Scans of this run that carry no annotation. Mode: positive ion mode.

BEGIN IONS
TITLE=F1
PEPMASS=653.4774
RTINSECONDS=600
158.9644 9
216.9229 4
226.9536 14
252.8739 3
269.2418 3
283.2631 42
284.2723 7
311.2959 28
312.2964 7
317.2125 14
370.3305 10
373.2367 5
398.3629 16
399.3675 4
634.4227 3
650.0928 3
650.4520 6
653.4772 100
END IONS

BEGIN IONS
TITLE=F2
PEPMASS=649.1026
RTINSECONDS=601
158.9625 12
200.9485 6
226.9552 9
252.8787 6
310.8476 5
311.2924 6
317.2103 7
333.2145 6
373.2368 11
645.4753 15
646.4174 7
646.4730 34
647.4789 16
649.1066 100
END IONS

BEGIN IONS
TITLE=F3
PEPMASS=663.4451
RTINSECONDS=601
129.9891 2
158.9650 6
184.8937 3
226.9538 16
252.8763 4
281.2471 3
283.2649 94
284.2668 5
309.2759 2
311.2959 100
320.8680 4
495.2634 2
622.0357 2
660.4946 4
663.4445 17
END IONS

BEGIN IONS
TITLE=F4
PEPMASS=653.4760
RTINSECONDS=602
90.9762 3
158.9675 5
184.8890 6
216.9223 7
226.9545 12
252.8786 4
269.2512 4
283.2629 40
284.2700 4
311.2941 29
312.3016 5
317.2096 10
318.2171 3
320.8618 4
370.3330 18
371.3397 4
373.2351 7
398.3634 16
634.1001 4
634.7603 3
650.7652 4
651.0914 4
651.4257 5
653.4762 100
END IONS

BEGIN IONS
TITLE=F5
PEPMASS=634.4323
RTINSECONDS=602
129.9937 6
158.9653 22
226.9532 81
227.9543 11
631.4883 8
632.3919 5
634.4295 100
END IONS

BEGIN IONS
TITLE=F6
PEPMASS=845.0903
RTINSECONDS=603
146.9827 4
158.9610 2
175.1319 3
184.0754 20
226.9467 4
265.9612 4
362.9292 3
505.3256 2
597.4772 3
721.4752 5
737.5038 3
780.5522 13
781.5581 3
782.5573 3
789.5111 3
845.0873 100
END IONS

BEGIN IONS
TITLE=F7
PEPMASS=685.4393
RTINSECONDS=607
158.9646 7
184.0697 6
216.9232 8
226.9525 20
283.2641 21
297.2800 53
298.2852 16
311.2964 82
312.3003 21
682.4543 4
682.5054 4
682.6389 34
682.7924 61
683.1280 78
683.3444 4
683.4646 48
683.6332 14
683.7986 20
685.4388 100
END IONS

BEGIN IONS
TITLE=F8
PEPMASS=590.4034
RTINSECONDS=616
184.8902 10
216.9245 13
226.9550 17
252.8767 11
320.8604 6
587.5506 49
588.5553 31
590.4044 100
END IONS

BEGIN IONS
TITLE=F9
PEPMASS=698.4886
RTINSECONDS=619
158.9645 17
216.9282 7
218.9215 4
226.9523 43
265.9686 5
309.2819 8
311.2953 100
312.2997 28
362.9352 4
629.4803 5
695.6442 4
696.6559 20
698.4902 56
END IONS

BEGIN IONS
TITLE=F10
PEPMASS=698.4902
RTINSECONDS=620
129.9900 5
158.9664 13
216.9252 4
226.9535 37
227.9564 4
311.2958 100
312.3011 31
559.4841 8
695.6400 5
696.6533 32
696.8016 4
698.4922 55
END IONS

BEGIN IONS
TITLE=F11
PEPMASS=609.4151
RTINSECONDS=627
90.9775 4
129.9882 8
158.9652 5
197.9772 3
200.9532 4
226.9540 6
255.2334 4
265.9606 5
283.2617 4
607.4727 3
609.4166 100
END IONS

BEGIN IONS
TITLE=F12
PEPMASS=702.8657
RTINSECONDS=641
90.9773 6
158.9651 31
216.9241 5
226.9530 100
227.9592 6
265.9672 6
294.9388 7
362.9291 19
430.9181 8
677.7982 7
686.4647 4
END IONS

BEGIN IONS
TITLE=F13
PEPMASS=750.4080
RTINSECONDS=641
129.9866 1
158.9655 1
184.0765 2
216.9231 5
218.9226 1
226.9510 5
361.2775 1
693.3502 1
709.2232 2
709.3821 100
710.2963 2
710.3870 42
711.2734 1
711.3810 47
712.3167 1
712.3832 17
713.3863 3
750.4061 2
END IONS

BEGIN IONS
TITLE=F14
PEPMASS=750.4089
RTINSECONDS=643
184.0752 2
216.9229 2
218.9282 1
226.9520 5
693.3472 1
709.2218 1
709.3816 100
710.3017 2
710.3864 48
711.2427 1
711.3818 45
712.3838 16
713.3887 4
750.4039 2
END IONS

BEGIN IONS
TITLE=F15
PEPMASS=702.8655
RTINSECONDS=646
90.9793 6
129.9895 6
158.9643 26
226.9530 100
227.9607 3
265.9624 12
294.9402 6
362.9306 17
430.9227 5
677.4540 3
677.8026 5
678.1262 3
678.4791 3
700.4772 3
END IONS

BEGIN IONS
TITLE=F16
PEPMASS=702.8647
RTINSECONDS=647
90.9783 10
129.9895 5
158.9650 27
226.9527 100
227.9570 8
265.9624 8
294.9427 7
362.9286 12
430.9120 6
645.3704 13
646.3711 5
677.4609 3
677.7993 3
END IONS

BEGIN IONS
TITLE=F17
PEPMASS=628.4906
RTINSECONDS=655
129.9868 3
158.9654 6
216.9270 4
218.9249 3
226.9510 10
255.2341 13
269.2486 16
270.2549 3
283.2655 20
284.2669 5
297.2804 11
560.5039 100
561.5063 38
562.5161 7
626.5749 14
END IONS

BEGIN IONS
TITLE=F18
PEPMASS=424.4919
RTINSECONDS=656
90.9760 9
200.2024 9
218.9211 5
228.2296 6
256.2710 7
424.4899 100
END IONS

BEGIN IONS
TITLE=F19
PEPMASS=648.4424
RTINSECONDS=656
107.9677 3
129.9897 4
158.9718 5
216.9209 6
226.9499 9
239.9724 3
242.9294 3
243.9403 4
265.9666 4
347.1792 7
441.2960 3
648.4470 100
END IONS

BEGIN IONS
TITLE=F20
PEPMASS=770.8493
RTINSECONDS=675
90.9790 6
120.9656 4
158.9650 11
164.0080 5
226.9519 100
227.9557 3
228.9556 3
265.9645 10
279.2681 3
294.9373 4
362.9267 23
385.2778 3
430.9142 10
431.9159 3
487.2314 3
498.8951 3
625.5228 2
626.5164 4
629.4832 2
727.4666 9
728.4724 4
745.8444 4
END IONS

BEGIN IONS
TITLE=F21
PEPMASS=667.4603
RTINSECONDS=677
90.9775 5
129.9882 4
158.9653 23
226.9525 50
227.9588 4
265.9628 10
283.2662 65
284.2685 14
311.2951 58
312.3042 7
495.2699 3
496.2623 4
608.4003 4
665.5873 3
667.4571 100
END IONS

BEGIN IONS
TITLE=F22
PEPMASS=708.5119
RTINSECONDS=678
129.9878 4
158.9647 2
216.9261 2
226.9538 7
243.9429 3
265.9591 4
439.2052 7
495.2676 76
496.2704 19
497.2695 3
551.2316 3
551.3300 85
552.3327 36
553.3375 7
554.3474 2
607.3932 100
608.3949 41
609.4056 5
663.4537 81
664.4603 33
665.4591 10
666.4541 2
682.1303 2
682.4711 3
708.5096 5
END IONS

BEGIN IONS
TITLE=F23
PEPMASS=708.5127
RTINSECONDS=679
129.9885 7
158.9614 2
226.9524 6
265.9652 4
311.2981 2
383.1470 2
439.2007 13
440.2103 7
495.2661 75
496.2705 20
497.2776 4
551.2168 3
551.3294 97
552.3333 53
553.3370 7
607.3929 96
608.2847 2
608.3933 55
609.3976 11
663.4548 100
664.4571 56
665.4623 11
708.5158 4
END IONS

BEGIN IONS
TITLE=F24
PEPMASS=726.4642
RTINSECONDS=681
685.4376 100
686.4407 48
687.4442 11
688.4423 2
726.4639 1
END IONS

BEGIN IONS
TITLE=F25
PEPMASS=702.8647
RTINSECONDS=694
90.9778 7
129.9888 4
158.9655 24
197.9738 2
226.9522 100
227.9577 4
265.9633 4
294.9425 7
362.9281 18
363.9203 2
430.9187 5
END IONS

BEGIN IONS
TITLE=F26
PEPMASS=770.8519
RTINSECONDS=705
90.9774 4
120.9682 2
158.9648 24
164.0051 4
226.9529 100
227.9538 5
228.9580 2
265.9613 7
294.9399 9
362.9259 31
363.9315 5
430.9143 14
498.9024 2
626.5259 3
627.5266 2
629.4861 2
630.4991 2
727.4721 5
728.4620 3
END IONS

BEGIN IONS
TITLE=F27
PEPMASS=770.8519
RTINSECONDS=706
90.9770 6
158.9648 16
164.0114 4
226.9524 100
227.9551 4
265.9641 11
294.9404 6
362.8741 2
362.9272 23
430.9160 10
498.9069 2
727.4678 6
728.4675 4
729.4781 2
END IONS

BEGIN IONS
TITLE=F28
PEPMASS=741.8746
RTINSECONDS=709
90.9785 11
129.9901 17
158.9655 24
197.9742 9
200.9506 6
226.9518 90
265.9637 100
266.9706 6
313.2770 14
314.2801 5
362.9265 9
401.9380 15
430.9106 8
599.5021 25
600.5024 8
721.1589 6
738.7626 5
END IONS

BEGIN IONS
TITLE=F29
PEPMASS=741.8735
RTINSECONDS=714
90.9778 7
129.9883 16
158.9649 22
197.9738 13
200.9542 6
226.9527 94
265.9634 100
266.9676 6
313.2708 7
336.9249 6
362.9285 10
401.9426 15
599.5020 17
600.5096 13
721.4976 6
END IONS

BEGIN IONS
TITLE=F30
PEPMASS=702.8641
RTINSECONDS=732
90.9771 8
158.9650 23
184.0739 2
226.9524 100
227.9553 3
228.9582 1
294.9393 5
362.9264 16
363.9278 1
430.9140 8
498.9055 1
END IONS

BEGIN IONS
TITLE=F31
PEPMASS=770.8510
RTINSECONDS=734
86.0975 3
90.9772 7
120.9662 3
133.1037 2
146.9820 6
158.9648 19
164.0107 7
184.0743 28
195.0003 5
216.9221 3
226.9523 100
227.9578 2
279.2699 3
280.8918 3
288.9237 3
296.8695 4
306.8965 7
352.8992 2
362.9272 23
385.2750 5
430.9156 11
432.8480 4
487.2258 4
563.5377 7
564.5402 2
577.5154 3
626.5197 6
627.5380 3
629.4824 3
709.5109 16
710.5130 7
727.4714 12
728.4689 5
768.4921 4
768.5923 10
END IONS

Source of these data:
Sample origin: Mus musculus
Mass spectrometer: impact
Preparation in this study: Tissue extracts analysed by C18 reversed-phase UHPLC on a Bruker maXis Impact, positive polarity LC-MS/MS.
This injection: treatment: Trichomonas colonization; method: C18 RP-UHPLC positive maXis Impact; material: uterus
